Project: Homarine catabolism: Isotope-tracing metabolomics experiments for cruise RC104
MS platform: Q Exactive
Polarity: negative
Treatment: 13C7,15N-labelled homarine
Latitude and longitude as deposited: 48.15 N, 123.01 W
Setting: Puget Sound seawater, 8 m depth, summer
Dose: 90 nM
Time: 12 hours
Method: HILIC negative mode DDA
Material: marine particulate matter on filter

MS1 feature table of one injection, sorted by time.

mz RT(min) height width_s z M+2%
63.9912 0.06 5.5e4 7 - -
61.0358 0.10 3.1e4 7 - -
211.9109 0.10 2.2e4 9 - -
194.9051 0.14 1.2e4 6 - -
143.9145 0.17 1.7e4 50 - -
225.0886 0.17 1.7e4 20 - -
114.9004 0.17 1.6e4 13 - -
98.9325 0.17 1.3e4 17 - -
96.9343 0.19 3.2e4 17 - -
94.0367 0.21 1.2e4 11 - -
167.9516 0.23 1.8e4 7 - -
250.0364 0.23 1.5e4 42 - -
147.0665 0.25 8.2e4 13 - -
148.0505 0.25 8.1e4 27 - -
171.0667 0.25 7.9e4 7 - -
157.0509 0.25 7.4e4 7 - -
96.0554 0.25 6.8e4 7 - -
76.9867 0.25 5.7e4 6 - -
66.0084 0.25 5.6e4 5 - -
125.0344 0.25 4.6e4 5 - -
84.0191 0.25 2.5e4 19 - -
67.0288 0.25 2.0e4 9 - -
94.0397 0.25 2.0e4 26 - -
134.0587 0.25 1.6e4 8 - -
117.0187 0.25 1.6e4 28 - -
134.8638 0.25 1.5e4 37 - -
137.0457 0.25 1.5e4 17 - -
158.0711 0.25 1.2e4 9 - -
156.9421 0.28 1.6e4 17 - -
313.9092 0.28 1.5e4 39 - -
166.0612 0.32 1.5e4 26 - -
158.9553 0.32 1.3e4 35 - -
61.0167 0.35 6.9e4 9 - -
107.0238 0.36 5.7e4 18 - -
95.0238 0.36 5.3e4 20 - -
134.0712 0.36 5.1e4 17 - -
135.0665 0.36 3.2e4 9 - -
173.0460 0.36 2.5e4 12 - -
162.0775 0.36 2.4e4 24 - -
135.0300 0.36 2.0e4 12 - -
61.1154 0.36 1.9e4 10 - -
164.0819 0.36 1.6e4 11 - -
99.0551 0.36 1.4e4 13 - -
131.0351 0.38 8.4e4 10 - -
118.0398 0.38 8.0e4 8 - -
144.0556 0.38 3.4e4 31 - -
90.0084 0.38 3.2e4 15 - -
137.0345 0.38 3.0e4 12 - -
277.1442 0.38 1.3e4 10 - -
157.0104 0.43 1.2e4 23 - -
135.0346 0.45 1.1e4 18 - -
121.0283 0.47 2.6e4 11 - -
96.9870 0.47 1.2e4 8 - -
139.0501 0.50 1.2e4 20 - -
61.0360 0.52 3.6e4 6 - -
292.1916 0.52 2.3e4 41 - -
160.0142 0.52 1.4e4 33 - -
121.0395 0.54 3.4e4 11 - -
116.0241 0.54 3.1e4 8 - -
174.0775 0.54 2.1e4 19 - -
200.0934 0.54 2.0e4 16 - -
95.0601 0.54 1.8e4 29 - -
190.0725 0.54 1.7e4 21 - -
76.0025 0.54 1.4e4 9 - -
61.0017 0.56 1.1e4 24 - -
173.0824 0.58 3.9e4 18 - -
198.0779 0.58 3.5e4 13 - -
184.0620 0.58 2.5e4 12 - -
156.0557 0.58 2.4e4 9 - -
113.0344 0.58 2.4e4 9 - -
216.0883 0.58 2.0e4 39 - -
107.0367 0.58 1.9e4 12 - -
138.0298 0.58 1.8e4 20 - -
89.0132 0.58 1.6e4 17 - -
98.0347 0.58 1.6e4 30 - -
164.0455 0.58 1.5e4 27 - -
94.0033 0.58 1.3e4 15 - -
84.0441 0.58 1.2e4 35 - -
215.0671 0.60 1.5e4 13 - -
91.0387 0.60 1.1e4 15 - -
212.1325 0.63 3.3e4 16 - -
379.8809 0.67 1.3e4 55 - -
61.1151 0.69 5.0e4 10 - -
107.9328 0.69 2.0e4 28 - -
61.9980 0.72 2.3e4 22 - -
241.2170 0.72 1.5e4 23 - -
212.8766 0.74 1.9e4 17 - -
182.9304 0.74 1.9e4 55 - -
171.1017 0.74 1.2e4 32 - -
236.1244 0.75 2.4e4 39 - -
115.0055 0.75 1.4e4 27 - -
145.9696 0.78 1.5e4 30 - -
355.1871 0.85 1.4e4 55 - -
125.0708 0.85 1.1e4 18 - -
61.0167 0.87 5.8e4 18 - -
129.0545 0.87 1.2e4 50 - -
312.0109 0.89 2.2e4 80 - -
61.1149 0.91 8.7e4 6 - -
211.2787 0.93 5.2e4 17 - -
121.0282 0.93 2.2e4 20 - -
84.0271 0.93 1.7e4 17 - -
115.0500 0.93 1.5e4 24 - -
61.0168 0.95 7.7e4 9 - -
273.9167 0.95 2.1e4 40 - -
61.0364 0.95 1.9e4 21 - -
61.0043 0.95 1.3e4 29 - -
212.0252 0.97 1.7e4 29 - -
156.9954 0.97 1.6e4 22 - -
377.9827 1.00 2.0e4 4 - -
204.9124 1.02 5.5e4 83 - -
350.8698 1.04 1.7e4 78 - -
61.0096 1.06 1.2e4 12 - -
244.9054 1.08 4.3e4 65 - -
96.9870 1.13 1.5e4 16 - -
171.1016 1.13 1.4e4 7 - -
440.8599 1.15 1.4e4 14 - -
61.0168 1.17 6.3e4 10 - -
212.0175 1.17 4.1e4 29 - -
138.0296 1.17 1.7e4 8 - -
61.0025 1.17 1.4e4 39 - -
130.0398 1.20 8.3e4 8 - -
133.0508 1.20 6.9e4 5 - -
121.0507 1.20 6.6e4 7 - -
148.0505 1.20 6.1e4 7 - -
131.0351 1.20 6.1e4 7 - -
111.0551 1.20 5.9e4 11 - -
124.0504 1.20 5.9e4 12 - -
118.0398 1.20 5.8e4 19 - -
110.0347 1.20 5.3e4 12 - -
171.0667 1.20 5.3e4 7 - -
107.0238 1.20 5.1e4 11 - -
159.0666 1.20 5.0e4 9 - -
163.0615 1.20 4.9e4 7 - -
96.0554 1.20 4.6e4 5 - -
147.0665 1.20 4.6e4 7 - -
157.0509 1.20 4.5e4 9 - -
186.0776 1.20 4.4e4 8 - -
138.0661 1.20 4.2e4 5 - -
122.0347 1.20 4.1e4 7 - -
95.0238 1.20 3.7e4 24 - -
177.0772 1.20 3.6e4 5 - -
116.0241 1.20 3.1e4 9 - -
144.0555 1.20 3.1e4 7 - -
93.0081 1.20 3.0e4 7 - -
162.0662 1.20 3.0e4 9 - -
198.0777 1.20 2.4e4 7 - -
90.0084 1.20 2.3e4 8 - -
137.0345 1.20 2.2e4 24 - -
119.0602 1.20 2.2e4 7 - -
135.0665 1.20 2.0e4 8 - -
119.0238 1.20 1.9e4 18 - -
146.0348 1.20 1.8e4 11 - -
164.0456 1.20 1.3e4 17 - -
185.0824 1.20 1.3e4 10 - -
187.0616 1.20 1.3e4 19 - -
95.0601 1.20 1.3e4 50 - -
139.0502 1.20 1.2e4 19 - -
175.0616 1.22 3.7e4 11 - -
134.0712 1.22 3.5e4 7 - -
184.0619 1.22 2.4e4 15 - -
161.0823 1.22 1.8e4 14 - -
200.0933 1.22 1.8e4 23 - -
161.0458 1.22 1.5e4 23 - -
61.0266 1.22 1.3e4 12 - -
294.9032 1.24 6.5e4 78 - -
239.0593 1.24 1.2e4 12 - -
310.8773 1.27 2.6e4 83 - -
400.8674 1.29 3.0e4 47 - -
297.1527 1.29 2.9e4 25 - -
61.0256 1.29 1.8e4 102 - -
121.0282 1.29 1.7e4 10 - -
117.0188 1.29 1.2e4 8 - -
160.0142 1.29 1.2e4 30 - -
166.9564 1.31 7.1e4 130 - -
212.8743 1.31 6.2e4 17 - -
211.2787 1.31 5.8e4 12 - -
212.1304 1.31 4.3e4 13 - -
416.8414 1.31 1.6e4 48 - -
334.8958 1.33 3.9e4 70 - -
379.0758 1.33 2.7e4 18 - -
250.0363 1.33 1.4e4 20 - -
94.0285 1.33 1.2e4 26 - -
445.2108 1.35 2.3e4 21 - -
429.0725 1.35 1.8e4 20 - -
351.0445 1.37 7.8e4 17 - -
365.0601 1.37 5.4e4 18 - -
236.1244 1.37 1.8e4 62 - -
315.0635 1.39 5.0e4 13 - -
287.0322 1.39 3.8e4 16 - -
331.0583 1.39 1.7e4 20 - -
387.1691 1.42 4.4e4 15 - -
178.9331 1.42 1.7e4 62 - -
353.0096 1.42 1.4e4 7 - -
110.0235 1.42 1.3e4 23 - -
147.0665 1.44 5.8e4 12 - -
171.0667 1.44 5.5e4 13 - -
247.1700 1.44 2.9e4 15 - -
149.0458 1.44 2.9e4 25 - -
212.0255 1.44 2.0e4 29 - -
331.1913 1.44 1.9e4 17 - -
241.1439 1.44 1.5e4 17 - -
134.8934 1.44 1.2e4 21 - -
212.1239 1.47 1.7e4 11 - -
197.1537 1.47 1.3e4 12 - -
171.0089 1.47 1.3e4 27 - -
61.1150 1.49 8.0e4 11 - -
277.1443 1.49 3.3e4 15 - -
333.2069 1.49 3.2e4 20 - -
251.0507 1.49 1.8e4 19 - -
321.1703 1.49 1.7e4 14 - -
119.0102 1.49 1.2e4 17 - -
139.0164 1.49 1.2e4 11 - -
329.1274 1.51 4.0e4 11 - -
401.0873 1.51 3.9e4 13 - -
185.1539 1.51 2.8e4 20 - -
61.0196 1.51 2.8e4 27 - -
307.1913 1.51 2.6e4 17 - -
203.0132 1.51 2.2e4 15 - -
289.1807 1.51 1.9e4 19 - -
235.1334 1.51 1.7e4 19 - -
265.1807 1.51 1.3e4 9 - -
363.1810 1.51 1.2e4 16 - -
199.1695 1.53 7.1e4 27 - -
263.1649 1.53 4.3e4 10 - -
162.9814 1.53 4.3e4 18 - -
118.9913 1.53 2.1e4 10 - -
212.2380 1.53 1.7e4 33 - -
61.0039 1.53 1.7e4 18 - -
207.0658 1.53 1.4e4 12 - -
291.1965 1.53 1.4e4 17 - -
135.0346 1.53 1.3e4 64 - -
141.0002 1.55 8.2e4 55 - -
61.0361 1.55 4.3e4 36 - -
179.0705 1.55 2.4e4 9 - -
253.1440 1.55 1.8e4 27 - -
61.0204 1.55 1.6e4 13 - -
333.1706 1.55 1.5e4 19 - -
211.7862 1.55 1.4e4 12 - -
212.1318 1.57 4.1e4 51 - -
225.1125 1.57 2.4e4 12 - -
187.1331 1.57 2.3e4 20 - -
61.0061 1.57 1.4e4 31 - -
283.1912 1.57 1.3e4 13 - -
123.6738 1.57 1.2e4 82 - -
160.9532 1.57 1.1e4 5 - -
209.1539 1.57 1.1e4 14 - -
449.2022 1.59 7.1e4 21 1 -
132.8666 1.59 2.2e4 36 - -
345.1704 1.59 1.6e4 25 - -
201.1489 1.59 1.5e4 10 - -
95.9844 1.59 1.5e4 86 - -
505.2287 1.59 1.3e4 17 - -
61.0023 1.59 1.2e4 15 - -
123.9008 1.62 4.7e4 96 - -
177.0912 1.62 2.7e4 25 - -
305.1754 1.62 2.3e4 21 - -
279.1599 1.62 2.2e4 20 - -
165.0911 1.62 2.2e4 24 - -
228.0694 1.62 2.0e4 41 - -
172.1415 1.62 1.7e4 20 - -
294.1790 1.62 1.7e4 74 - -
317.1390 1.62 1.5e4 21 - -
173.1173 1.64 8.5e4 19 1 -
349.2017 1.64 3.3e4 24 - -
199.0969 1.64 2.5e4 29 - -
63.9912 1.64 2.4e4 41 - -
365.1965 1.64 2.2e4 25 - -
221.0813 1.64 1.9e4 31 - -
129.0145 1.64 1.7e4 13 - -
207.9443 1.64 1.2e4 13 - -
61.1150 1.66 8.0e4 6 - -
271.0855 1.66 3.9e4 11 - -
173.0046 1.66 3.7e4 24 - -
347.1859 1.66 2.3e4 19 - -
199.1332 1.66 1.7e4 39 - -
249.1492 1.66 1.3e4 17 - -
281.1755 1.66 1.2e4 16 - -
173.0221 1.68 4.6e4 12 - -
165.0399 1.68 2.9e4 25 - -
153.0910 1.68 2.3e4 32 - -
225.0068 1.68 1.8e4 30 - -
217.1441 1.68 1.3e4 6 - -
196.1701 1.68 1.3e4 24 - -
212.0180 1.71 4.1e4 36 - -
313.1443 1.71 1.8e4 12 - -
211.0665 1.71 1.6e4 35 - -
459.1870 1.71 1.4e4 19 - -
329.1391 1.71 1.3e4 9 - -
329.1756 1.71 1.1e4 13 - -
61.0168 1.73 8.0e4 13 - -
351.2173 1.73 1.9e4 23 - -
223.1334 1.73 1.6e4 24 - -
419.2072 1.73 1.5e4 16 - -
115.0055 1.73 1.5e4 15 - -
207.1020 1.73 1.4e4 8 - -
147.0836 1.75 3.0e4 27 - -
165.0548 1.75 1.6e4 31 - -
61.0029 1.75 1.5e4 60 - -
195.1020 1.75 1.3e4 15 - -
193.0498 1.77 2.2e4 16 - -
141.0910 1.77 1.7e4 16 - -
110.0428 1.77 1.7e4 23 - -
375.1655 1.77 1.7e4 16 - -
371.1345 1.77 1.2e4 12 - -
172.0619 1.77 1.2e4 13 - -
195.0292 1.77 1.2e4 13 - -
119.0602 1.77 1.2e4 24 - -
144.9743 1.80 6.7e4 274 - -
123.9008 1.80 6.2e4 73 - -
159.0064 1.80 4.4e4 24 - -
179.0341 1.80 4.1e4 35 - -
185.1175 1.80 2.3e4 23 - -
177.0773 1.80 2.0e4 19 - -
193.0136 1.80 1.7e4 29 - -
153.0216 1.80 1.6e4 24 - -
159.0253 1.80 1.4e4 7 - -
61.1148 1.82 7.8e4 7 - -
121.0282 1.82 3.2e4 19 - -
197.0811 1.82 3.0e4 31 - -
239.0920 1.82 1.6e4 24 - -
207.0292 1.82 1.6e4 29 - -
505.1921 1.82 1.4e4 19 - -
323.1861 1.82 1.2e4 9 - -
145.0508 1.84 7.1e4 28 - -
165.0183 1.84 2.3e4 9 - -
69.0081 1.84 1.9e4 8 - -
117.0545 1.84 1.5e4 33 - -
211.7862 1.84 1.2e4 13 - -
159.0836 1.86 2.6e4 7 - -
157.0097 1.86 2.5e4 11 - -
114.9337 1.86 1.5e4 28 - -
209.0052 1.86 1.2e4 9 - -
98.0347 1.88 1.2e4 16 - -
143.9145 1.88 1.2e4 60 - -
101.0343 1.88 1.2e4 32 - -
435.1865 1.88 1.2e4 12 - -
209.1176 1.88 1.1e4 13 - -
121.0507 1.91 6.5e4 17 - -
136.0505 1.91 5.5e4 19 - -
122.0347 1.91 4.7e4 11 - -
61.0364 1.91 3.2e4 19 - -
171.0666 1.91 3.0e4 28 - -
135.0665 1.91 2.0e4 16 - -
152.0454 1.91 1.7e4 19 - -
149.0458 1.91 1.7e4 13 - -
241.1077 1.91 1.6e4 20 - -
175.0616 1.91 1.5e4 20 - -
156.9955 1.91 1.5e4 13 - -
160.0507 1.91 1.2e4 16 - -
146.0349 1.91 1.2e4 27 - -
90.0084 1.91 1.2e4 16 - -
242.1758 1.93 8.7e4 15 1 -
212.8742 1.93 5.0e4 19 - -
211.2791 1.93 4.0e4 23 - -
112.9843 1.93 3.2e4 13 - -
159.0666 1.93 2.5e4 23 - -
253.1078 1.93 1.6e4 15 - -
161.0823 1.93 1.2e4 5 - -
137.0597 1.93 1.1e4 11 - -
211.2779 1.95 4.9e4 15 - -
211.9117 1.95 4.6e4 15 - -
162.0663 1.95 2.5e4 20 - -
130.0942 1.95 1.6e4 16 - -
337.3303 1.95 1.3e4 48 - -
141.0002 1.97 7.1e4 68 - -
227.0921 1.97 5.2e4 20 - -
145.0859 1.97 3.0e4 21 - -
125.8991 1.97 2.7e4 70 - -
250.0363 1.97 1.4e4 15 - -
291.1600 1.97 1.4e4 31 - -
287.1134 1.97 1.3e4 15 - -
117.0908 2.00 2.5e4 29 - -
136.0029 2.00 2.0e4 11 - -
444.1465 2.00 1.8e4 7 - -
167.0340 2.00 1.4e4 12 - -
189.0773 2.00 1.4e4 15 - -
207.9442 2.02 1.4e4 21 - -
201.1124 2.04 1.6e4 19 - -
111.0439 2.04 1.5e4 41 - -
212.0264 2.04 1.3e4 33 - -
61.0176 2.06 4.7e4 9 - -
199.0063 2.06 4.1e4 7 - -
217.0415 2.06 1.9e4 12 - -
156.9421 2.06 1.2e4 16 - -
152.0342 2.06 1.2e4 22 - -
179.0375 2.08 5.4e4 9 - -
163.0754 2.08 1.9e4 15 - -
87.0074 2.08 1.8e4 53 - -
225.0760 2.08 1.6e4 40 - -
228.1600 2.08 1.6e4 9 - -
367.2122 2.08 1.5e4 28 - -
61.0011 2.11 4.5e4 5 - -
180.0326 2.11 2.1e4 25 - -
255.0872 2.13 2.0e4 27 - -
181.0861 2.13 1.5e4 37 - -
61.0076 2.13 1.2e4 7 - -
129.0545 2.15 4.4e4 21 - -
61.0361 2.15 3.9e4 12 - -
105.0544 2.15 3.8e4 16 - -
375.1292 2.15 2.8e4 16 - -
